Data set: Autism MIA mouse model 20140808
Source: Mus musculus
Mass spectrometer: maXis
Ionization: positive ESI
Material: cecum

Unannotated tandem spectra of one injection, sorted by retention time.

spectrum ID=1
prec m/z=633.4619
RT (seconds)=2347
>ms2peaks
115.080  298;
129.096  397;
158.969  283;
164.086  347;
169.088  312;
175.130  404;
178.057  290;
195.800  432;
201.012  305;
201.049  298;
226.961  397;
243.121  283;
247.134  340;
281.216  283;
292.236  347;
302.197  340;
317.216  283;
320.229  815;
337.223  446;
389.257  312;
454.803  369;
489.065  305;
495.431  298;
496.304  290;
568.449  369;
575.387  376;
589.385  411;
599.882  347;
608.357  312;
618.423  376;
624.396  376;
630.499  319;
630.585  290;
631.403  999;
631.450  468;
633.459  503
$$$$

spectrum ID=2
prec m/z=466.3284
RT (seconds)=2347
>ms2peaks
163.074  260;
174.097  253;
177.024  281;
186.016  267;
190.085  289;
206.095  253;
210.122  485;
211.031  239;
216.096  295;
217.159  281;
242.083  260;
252.179  310;
268.746  267;
271.235  289;
294.314  289;
295.323  310;
295.350  274;
312.332  317;
315.228  429;
321.008  295;
329.237  246;
413.789  274;
420.261  324;
420.926  331;
441.249  253;
463.220  380;
463.294  408;
463.341  324;
463.823  436;
464.290  570;
464.323  774;
466.325  999
$$$$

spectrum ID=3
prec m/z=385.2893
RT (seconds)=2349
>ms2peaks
116.052  227;
120.083  272;
132.125  327;
133.107  281;
147.119  327;
151.145  327;
161.136  481;
209.169  490;
216.067  327;
217.076  300;
227.044  254;
235.214  381;
254.185  318;
257.225  472;
262.214  281;
270.159  372;
270.286  300;
288.217  300;
294.882  463;
295.237  400;
296.195  309;
298.241  263;
307.275  291;
317.179  291;
338.230  236;
341.324  400;
345.218  300;
348.276  327;
350.276  400;
367.318  418;
383.202  990;
383.231  354;
383.267  572;
383.307  436;
383.351  327;
385.291  999
$$$$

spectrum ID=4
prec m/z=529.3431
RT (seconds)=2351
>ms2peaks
114.041  590;
120.079  681;
121.110  621;
147.114  681;
163.114  696;
173.109  712;
179.149  802;
194.139  636;
215.241  712;
219.050  727;
223.160  757;
232.124  787;
236.152  605;
252.141  651;
277.139  894;
295.125  605;
337.383  772;
361.322  757;
372.224  651;
393.264  605;
395.736  605;
423.337  636;
442.324  681;
458.337  681;
459.346  651;
464.277  605;
466.310  605;
473.342  787;
474.353  681;
496.351  742;
509.456  712;
524.466  636;
526.328  666;
527.300  757;
527.366  954;
527.404  999
$$$$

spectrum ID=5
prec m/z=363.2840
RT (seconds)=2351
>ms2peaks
107.083  196;
128.139  460;
145.107  450;
158.968  548;
162.060  392;
183.172  127;
185.142  431;
193.093  519;
221.905  313;
226.948  215;
245.720  304;
260.209  196;
268.296  382;
286.223  274;
288.184  294;
306.178  411;
310.371  333;
311.377  392;
313.117  284;
315.196  421;
335.199  323;
343.189  294;
344.255  176;
347.298  274;
361.163  323;
361.239  372;
361.277  470;
361.325  401;
363.287  999
$$$$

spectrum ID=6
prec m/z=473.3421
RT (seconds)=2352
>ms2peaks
118.996  104;
137.005  87;
139.012  91;
161.134  89;
173.130  111;
187.092  120;
187.141  89;
188.097  83;
195.096  107;
205.125  98;
218.162  89;
229.107  83;
247.950  85;
254.207  96;
257.078  94;
281.275  100;
305.159  94;
321.150  107;
323.167  91;
344.180  85;
379.281  98;
410.321  98;
411.309  89;
414.181  89;
427.265  122;
434.272  85;
453.293  100;
456.286  215;
456.354  83;
457.272  261;
461.312  98;
470.364  98;
471.268  209;
471.330  211;
471.373  146;
473.343  999
$$$$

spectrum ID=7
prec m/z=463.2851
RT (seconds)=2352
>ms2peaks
98.026  291;
104.989  378;
124.135  315;
130.053  323;
147.126  401;
161.094  346;
190.115  338;
223.070  346;
225.133  401;
228.172  307;
230.952  291;
257.183  315;
269.084  338;
279.208  386;
294.315  771;
313.320  315;
327.140  323;
354.209  354;
366.289  346;
367.272  354;
403.207  386;
418.246  315;
428.371  433;
431.087  315;
432.257  362;
445.306  299;
447.360  433;
455.276  307;
457.655  315;
459.337  346;
460.783  449;
461.289  999;
461.357  283;
461.377  338;
461.393  323
$$$$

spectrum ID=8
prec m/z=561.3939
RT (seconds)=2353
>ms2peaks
109.101  119;
186.095  127;
189.116  127;
202.118  119;
229.074  169;
230.149  143;
234.152  130;
255.140  114;
264.153  108;
264.276  116;
268.143  111;
284.285  127;
308.147  124;
312.898  108;
313.173  119;
349.253  108;
354.337  124;
420.319  143;
431.265  137;
439.260  111;
445.386  111;
468.313  153;
477.354  156;
477.385  130;
501.307  135;
504.853  180;
526.818  108;
533.282  124;
542.367  108;
548.406  204;
558.375  111;
558.846  137;
559.364  198;
559.389  188;
559.521  122;
561.397  999
$$$$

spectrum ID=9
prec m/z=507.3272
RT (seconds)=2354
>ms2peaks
104.108  320;
123.120  218;
124.998  213;
133.100  238;
138.134  254;
166.066  223;
180.109  218;
184.069  208;
190.120  320;
218.188  228;
225.241  223;
231.188  249;
232.122  223;
233.143  223;
293.225  233;
312.273  213;
337.127  243;
365.153  213;
373.310  238;
381.241  264;
424.241  218;
441.293  593;
449.204  213;
449.255  218;
465.347  254;
469.364  259;
474.353  264;
487.403  269;
488.320  233;
491.343  340;
504.301  223;
505.283  426;
505.376  461;
505.413  218;
505.461  218;
507.332  999
$$$$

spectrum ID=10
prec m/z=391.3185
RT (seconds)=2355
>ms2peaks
123.046  999;
135.117  379;
137.136  371;
149.023  371;
149.063  530;
150.027  272;
165.094  340;
174.136  340;
178.121  265;
222.174  257;
226.149  310;
231.140  318;
231.842  363;
249.999  310;
261.146  348;
263.110  257;
263.210  242;
277.212  257;
284.721  340;
291.159  212;
295.118  363;
297.260  220;
306.244  257;
333.272  431;
335.155  257;
343.211  288;
345.329  212;
348.310  227;
363.722  212;
371.193  242;
373.321  288;
374.333  242;
375.203  340;
388.299  227;
389.154  272;
389.313  477
$$$$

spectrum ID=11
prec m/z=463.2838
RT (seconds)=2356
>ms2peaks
98.983  179;
136.075  196;
155.018  196;
156.969  188;
163.040  196;
182.126  196;
183.090  192;
189.074  257;
203.148  201;
227.199  175;
244.132  175;
263.274  166;
286.188  175;
287.178  214;
293.102  218;
294.315  419;
294.359  192;
295.178  209;
295.323  196;
312.324  275;
313.277  231;
318.302  183;
329.246  188;
361.177  231;
365.172  244;
370.226  188;
394.241  179;
398.262  227;
424.281  183;
443.272  183;
452.005  170;
460.355  175;
461.276  196;
461.309  170;
461.403  236;
463.285  999
$$$$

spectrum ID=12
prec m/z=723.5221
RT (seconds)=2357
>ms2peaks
95.085  596;
120.966  749;
133.088  777;
135.006  596;
161.099  638;
164.010  680;
205.094  693;
226.953  596;
235.125  721;
237.252  569;
285.149  596;
287.272  777;
314.309  611;
346.241  596;
348.191  569;
351.202  569;
352.194  818;
403.733  596;
407.245  611;
415.225  693;
421.239  680;
441.304  596;
441.766  638;
446.287  666;
458.995  624;
487.305  583;
494.314  611;
499.402  791;
505.396  638;
525.316  791;
653.456  666;
683.785  569;
708.420  652;
720.619  693;
721.456  902;
721.520  999
$$$$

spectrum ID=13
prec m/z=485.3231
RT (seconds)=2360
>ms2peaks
129.099  81;
135.080  83;
148.072  93;
158.061  87;
172.123  75;
173.129  81;
176.988  91;
187.039  276;
188.037  116;
189.166  81;
202.128  75;
210.095  95;
211.143  89;
217.190  93;
232.068  87;
298.144  87;
321.279  162;
322.144  95;
327.178  83;
346.163  99;
356.164  99;
384.806  100;
390.848  95;
428.386  77;
429.307  77;
442.095  83;
445.268  108;
457.453  83;
465.398  99;
466.263  91;
482.369  124;
482.803  155;
482.933  110;
483.312  321;
483.367  197;
485.320  999
$$$$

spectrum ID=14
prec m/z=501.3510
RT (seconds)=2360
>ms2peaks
103.055  130;
107.089  161;
116.068  124;
159.151  141;
167.063  135;
167.089  130;
175.070  119;
188.107  175;
216.136  175;
219.152  127;
223.117  133;
231.139  144;
263.154  141;
273.179  116;
276.277  141;
277.830  121;
282.122  144;
300.245  135;
313.273  195;
326.826  164;
354.267  124;
357.290  113;
369.228  119;
374.169  169;
387.334  113;
392.091  138;
394.979  161;
427.127  155;
452.229  178;
487.301  135;
497.838  119;
497.905  152;
498.377  195;
498.394  189;
499.368  500;
501.355  999
$$$$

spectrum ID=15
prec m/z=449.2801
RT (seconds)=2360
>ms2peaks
85.941  285;
105.066  328;
113.093  278;
123.078  400;
137.037  385;
137.067  414;
159.071  371;
177.049  300;
187.156  335;
216.165  314;
218.161  307;
227.130  293;
228.814  328;
232.174  378;
253.101  293;
357.283  293;
376.206  300;
381.303  278;
391.281  357;
401.156  392;
401.221  528;
401.263  321;
404.304  350;
404.736  278;
413.297  285;
413.326  385;
431.263  835;
432.266  471;
432.317  285;
433.227  357;
433.243  328;
434.253  307;
446.778  635;
447.156  285;
447.339  357;
449.278  999
$$$$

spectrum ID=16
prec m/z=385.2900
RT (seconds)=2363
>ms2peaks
119.085  626;
133.102  745;
135.117  813;
140.149  423;
163.152  491;
171.993  491;
199.197  440;
205.961  660;
217.208  813;
223.126  593;
228.183  593;
229.197  626;
233.210  474;
254.096  542;
257.751  626;
261.117  440;
265.113  390;
265.755  474;
269.101  491;
285.130  796;
288.126  440;
317.209  711;
318.212  966;
335.966  660;
338.325  525;
341.173  660;
345.203  457;
345.240  999;
353.173  390;
366.289  508;
367.283  491;
382.354  914;
383.216  728;
383.275  745;
383.381  966
$$$$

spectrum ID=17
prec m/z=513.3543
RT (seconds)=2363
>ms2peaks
124.051  323;
125.000  359;
129.996  316;
135.098  402;
135.119  338;
137.056  302;
147.058  374;
171.032  381;
175.031  280;
183.099  323;
184.104  367;
190.093  288;
199.202  331;
232.090  295;
233.121  359;
259.167  295;
263.029  338;
281.308  381;
381.293  288;
391.353  288;
397.275  352;
413.254  280;
442.235  338;
444.353  388;
451.256  697;
483.223  323;
495.407  302;
496.297  338;
496.345  302;
498.354  302;
510.329  316;
510.856  546;
511.351  999;
511.400  288;
511.835  359;
513.347  920
$$$$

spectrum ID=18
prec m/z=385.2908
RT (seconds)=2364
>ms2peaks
99.082  161;
105.033  117;
107.003  130;
133.100  164;
134.113  82;
149.064  117;
160.083  98;
161.094  107;
182.123  107;
192.121  104;
203.173  104;
236.209  85;
240.140  120;
242.116  117;
273.108  111;
285.230  145;
296.067  133;
299.210  180;
317.206  215;
317.249  104;
317.859  152;
333.249  120;
343.184  101;
344.257  158;
345.210  101;
347.030  82;
347.793  79;
359.324  149;
360.327  104;
367.317  111;
383.181  114;
383.195  82;
383.206  142;
383.261  218;
383.293  234;
385.293  999
$$$$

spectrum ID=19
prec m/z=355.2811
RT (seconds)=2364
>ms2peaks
119.085  187;
133.100  166;
147.036  101;
211.230  106;
248.899  182;
263.193  227;
264.281  177;
284.090  222;
299.675  242;
313.294  232;
313.358  278;
314.316  91;
331.297  333;
333.322  121;
338.094  232;
339.236  141;
340.248  141;
343.203  151;
344.091  76;
345.228  111;
351.657  101;
353.187  131;
353.221  278;
353.296  136;
353.367  192;
355.280  999
$$$$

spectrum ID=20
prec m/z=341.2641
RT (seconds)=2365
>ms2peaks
68.888  74;
147.085  137;
158.107  188;
158.192  108;
159.021  131;
163.149  263;
185.997  131;
187.146  285;
191.180  166;
199.146  108;
225.987  74;
241.149  234;
253.256  263;
262.255  234;
275.165  245;
303.306  245;
307.246  234;
315.054  143;
338.336  211;
339.252  891;
339.291  314;
339.364  183;
341.262  999
$$$$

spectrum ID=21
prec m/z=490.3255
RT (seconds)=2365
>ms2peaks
91.059  400;
106.065  361;
121.107  430;
129.077  323;
131.164  315;
150.054  315;
150.983  338;
183.217  338;
207.857  377;
218.160  384;
220.172  338;
250.155  315;
256.036  330;
272.192  338;
287.158  323;
321.146  307;
359.271  353;
389.239  407;
417.378  315;
423.213  284;
428.074  392;
430.187  292;
442.285  346;
445.266  553;
446.270  438;
447.291  669;
451.461  407;
453.317  599;
473.248  300;
476.341  300;
487.230  300;
487.337  784;
487.372  715;
488.328  999;
488.395  407;
488.436  377
$$$$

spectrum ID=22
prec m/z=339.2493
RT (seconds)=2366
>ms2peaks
122.048  683;
123.040  455;
164.088  164;
204.143  379;
211.143  430;
216.084  114;
265.255  557;
281.247  594;
282.232  291;
284.998  215;
287.805  367;
297.248  341;
301.142  316;
319.260  493;
321.096  544;
337.104  341;
337.161  455;
337.217  392;
337.241  240;
337.273  417;
337.746  430;
339.253  999
$$$$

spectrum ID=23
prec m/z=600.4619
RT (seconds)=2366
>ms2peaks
130.166  537;
161.126  674;
165.095  712;
194.992  537;
218.129  500;
223.069  612;
243.150  537;
247.129  562;
250.979  612;
253.158  575;
258.044  512;
274.189  674;
302.043  650;
313.045  650;
321.242  512;
325.178  525;
327.142  674;
381.230  575;
403.357  562;
411.327  650;
415.346  550;
442.347  587;
447.319  537;
467.352  512;
473.273  512;
474.298  662;
490.368  562;
490.774  512;
509.714  525;
547.428  637;
583.449  500;
585.212  512;
585.462  687;
596.886  487;
597.351  999;
600.465  887
$$$$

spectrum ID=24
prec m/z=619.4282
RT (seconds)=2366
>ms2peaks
169.097  376;
203.128  358;
205.045  467;
245.151  367;
298.223  385;
301.141  523;
306.281  367;
335.157  440;
360.874  449;
383.177  376;
383.263  376;
416.136  394;
453.205  367;
454.210  476;
480.259  467;
487.383  367;
503.288  577;
507.405  376;
541.248  367;
553.408  376;
558.406  385;
574.303  422;
578.253  403;
583.410  458;
584.361  394;
584.832  376;
586.589  376;
604.476  587;
616.318  412;
616.365  559;
616.521  412;
617.385  999;
617.413  577;
617.466  660;
617.510  523;
617.573  458
$$$$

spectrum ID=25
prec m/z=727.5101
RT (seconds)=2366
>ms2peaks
151.081  650;
184.075  883;
189.134  697;
215.143  743;
261.074  511;
279.194  639;
303.192  999;
317.210  476;
327.203  639;
332.262  500;
342.922  778;
365.280  488;
372.249  731;
382.987  592;
391.257  569;
392.158  511;
407.268  650;
414.030  685;
427.312  569;
443.271  522;
510.815  511;
513.303  500;
561.497  522;
590.515  534;
611.441  615;
641.413  546;
642.422  557;
651.911  500;
699.488  650;
723.412  813;
723.531  824;
724.511  975;
725.437  674;
725.500  883;
725.544  731
$$$$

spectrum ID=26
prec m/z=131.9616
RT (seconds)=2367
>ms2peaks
103.954  410;
130.157  999
$$$$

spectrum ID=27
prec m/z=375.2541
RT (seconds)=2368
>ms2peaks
100.070  611;
113.072  185;
132.083  925;
133.098  870;
140.104  888;
159.119  462;
164.994  888;
183.977  444;
184.117  740;
191.108  703;
193.082  647;
225.142  925;
255.213  999;
269.267  666;
275.185  462;
291.144  740;
305.214  462;
310.111  814;
321.001  204;
324.061  370;
329.250  684;
333.144  407;
337.207  629;
339.141  721;
343.155  962;
357.231  555;
361.049  684;
373.125  296;
373.221  555;
373.262  500;
375.252  980
$$$$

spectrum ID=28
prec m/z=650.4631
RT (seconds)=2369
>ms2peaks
94.994  322;
139.120  535;
157.101  354;
175.133  370;
197.120  362;
211.089  322;
217.153  322;
257.822  409;
265.266  417;
281.259  338;
314.219  322;
328.227  330;
329.211  362;
334.333  330;
355.082  354;
405.218  378;
450.233  385;
473.301  362;
481.318  464;
492.218  338;
509.409  346;
509.460  999;
510.470  401;
511.460  456;
512.445  322;
567.827  370;
583.384  527;
611.341  322;
630.651  425;
636.512  378;
647.308  440;
647.388  385;
647.441  393;
647.452  668;
648.448  614;
650.467  983
$$$$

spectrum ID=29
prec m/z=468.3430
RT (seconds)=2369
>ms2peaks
105.072  217;
118.135  227;
119.081  241;
131.089  217;
155.009  304;
159.104  236;
189.085  217;
202.152  208;
235.172  251;
242.114  222;
249.220  198;
252.144  227;
256.158  232;
294.316  415;
303.235  198;
310.014  232;
318.241  198;
327.313  236;
328.233  270;
399.248  222;
413.134  246;
424.983  222;
425.311  261;
448.310  265;
450.259  217;
451.325  386;
455.867  203;
456.273  999;
457.287  376;
458.268  270;
465.242  285;
465.297  357;
465.338  386;
466.259  222;
466.329  739;
466.499  208
$$$$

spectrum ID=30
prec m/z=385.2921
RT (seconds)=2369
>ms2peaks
78.020  173;
108.084  426;
133.098  186;
163.079  193;
163.163  353;
172.123  213;
183.115  213;
212.110  260;
225.106  313;
233.097  127;
254.198  213;
258.007  306;
271.117  180;
273.031  213;
275.031  366;
282.274  273;
288.238  300;
294.292  240;
317.194  333;
324.298  120;
325.323  293;
327.259  87;
341.100  186;
345.214  333;
346.202  240;
346.228  206;
347.972  153;
365.317  286;
382.222  133;
382.257  240;
382.319  220;
383.184  253;
383.251  173;
383.267  253;
383.331  246;
385.292  999
$$$$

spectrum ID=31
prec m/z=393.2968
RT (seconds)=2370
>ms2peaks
121.033  108;
149.018  196;
149.040  135;
165.070  119;
191.188  112;
207.118  102;
211.098  122;
221.133  122;
225.178  146;
230.149  102;
241.156  180;
269.131  149;
297.264  152;
307.247  132;
317.247  119;
334.296  115;
347.194  125;
350.198  122;
373.203  112;
373.260  152;
373.314  173;
374.156  91;
376.359  105;
376.741  146;
378.267  163;
378.298  169;
389.397  95;
390.312  132;
391.204  156;
391.234  132;
391.300  108;
393.300  999
$$$$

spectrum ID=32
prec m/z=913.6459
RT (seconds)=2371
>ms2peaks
123.116  191;
131.087  188;
161.135  185;
171.118  188;
175.148  162;
175.804  178;
177.165  462;
177.217  234;
211.144  158;
237.164  171;
245.151  412;
247.984  195;
248.179  165;
249.185  178;
276.179  171;
281.766  195;
289.173  165;
301.185  171;
303.212  211;
341.181  158;
411.273  158;
421.311  300;
439.320  999;
440.324  313;
455.313  313;
456.326  290;
457.333  788;
458.332  514;
459.343  310;
461.269  221;
478.132  168;
479.316  244;
840.508  162;
910.654  201;
911.641  333;
913.640  442
$$$$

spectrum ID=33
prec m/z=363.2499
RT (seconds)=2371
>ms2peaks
105.064  79;
173.127  81;
188.790  81;
200.105  73;
202.121  81;
218.156  64;
221.905  71;
227.977  66;
235.752  95;
239.076  68;
245.003  106;
249.182  93;
267.987  68;
275.183  81;
295.275  31;
303.131  71;
324.220  55;
337.347  53;
340.154  68;
342.244  82;
342.873  37;
348.333  62;
358.764  33;
361.144  110;
361.208  40;
361.242  46;
361.375  46;
363.251  999
$$$$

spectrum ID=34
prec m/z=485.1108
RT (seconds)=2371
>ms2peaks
129.080  180;
135.113  159;
142.938  148;
176.107  169;
176.987  297;
183.067  162;
187.030  138;
192.941  152;
203.083  141;
208.147  201;
215.133  148;
256.231  184;
267.740  169;
283.749  173;
284.205  176;
313.208  184;
321.299  145;
322.275  159;
347.235  191;
356.226  162;
370.263  162;
373.103  236;
373.218  191;
415.198  141;
418.511  162;
424.332  173;
441.332  152;
445.374  145;
467.282  187;
468.292  166;
482.298  244;
482.325  311;
482.371  431;
482.782  166;
483.353  314;
485.115  999
$$$$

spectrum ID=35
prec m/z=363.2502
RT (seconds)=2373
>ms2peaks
69.070  79;
109.103  98;
120.099  39;
122.887  62;
126.086  47;
158.961  49;
171.100  51;
189.187  39;
220.016  58;
226.951  49;
227.161  40;
264.176  81;
264.224  72;
274.217  53;
277.709  77;
307.167  77;
317.190  60;
321.001  95;
330.277  51;
335.166  65;
345.270  79;
359.246  47;
361.125  104;
361.231  49;
361.241  90;
361.269  102;
361.303  77;
361.355  51;
361.397  72;
361.684  39;
363.253  999
$$$$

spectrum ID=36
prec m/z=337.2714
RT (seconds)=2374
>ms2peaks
95.085  251;
133.080  124;
133.105  76;
135.969  84;
137.136  171;
155.907  116;
169.026  138;
173.130  124;
193.171  196;
233.158  178;
234.887  18;
243.096  134;
243.177  182;
256.164  131;
263.226  167;
310.207  193;
318.108  18;
320.311  116;
323.257  120;
335.142  98;
335.219  167;
335.244  131;
335.298  334;
335.698  25;
337.274  999
$$$$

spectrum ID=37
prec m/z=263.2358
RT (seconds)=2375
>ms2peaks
105.066  310;
130.064  181;
189.162  413;
206.098  327;
233.100  301;
245.227  207;
261.136  999
$$$$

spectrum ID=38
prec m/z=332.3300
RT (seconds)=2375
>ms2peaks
67.916  61;
79.957  147;
120.995  22;
135.085  251;
165.795  22;
167.991  169;
170.098  186;
172.895  134;
191.912  125;
201.127  212;
216.099  186;
240.274  372;
273.148  95;
289.156  143;
293.948  69;
307.077  186;
307.212  134;
314.279  190;
317.219  130;
332.332  999
$$$$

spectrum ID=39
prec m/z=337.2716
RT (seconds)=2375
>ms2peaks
56.999  333;
91.059  312;
93.070  211;
107.092  270;
109.101  201;
117.093  217;
125.074  227;
133.096  222;
135.002  227;
137.080  211;
138.078  211;
138.141  222;
145.028  317;
159.117  238;
162.985  153;
171.090  259;
179.072  222;
189.025  264;
190.977  143;
230.101  264;
259.248  270;
266.911  180;
281.216  254;
287.277  201;
292.008  32;
302.266  122;
303.862  32;
318.300  196;
319.272  132;
319.303  243;
324.262  164;
335.272  190;
337.273  999
$$$$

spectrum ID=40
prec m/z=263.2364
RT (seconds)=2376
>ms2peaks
92.861  55;
107.090  366;
110.107  444;
118.051  178;
152.149  455;
165.160  555;
189.162  455;
198.116  466;
200.015  488;
207.124  422;
215.025  178;
218.770  466;
244.157  500;
245.212  244;
260.097  55;
261.133  999;
263.235  466
$$$$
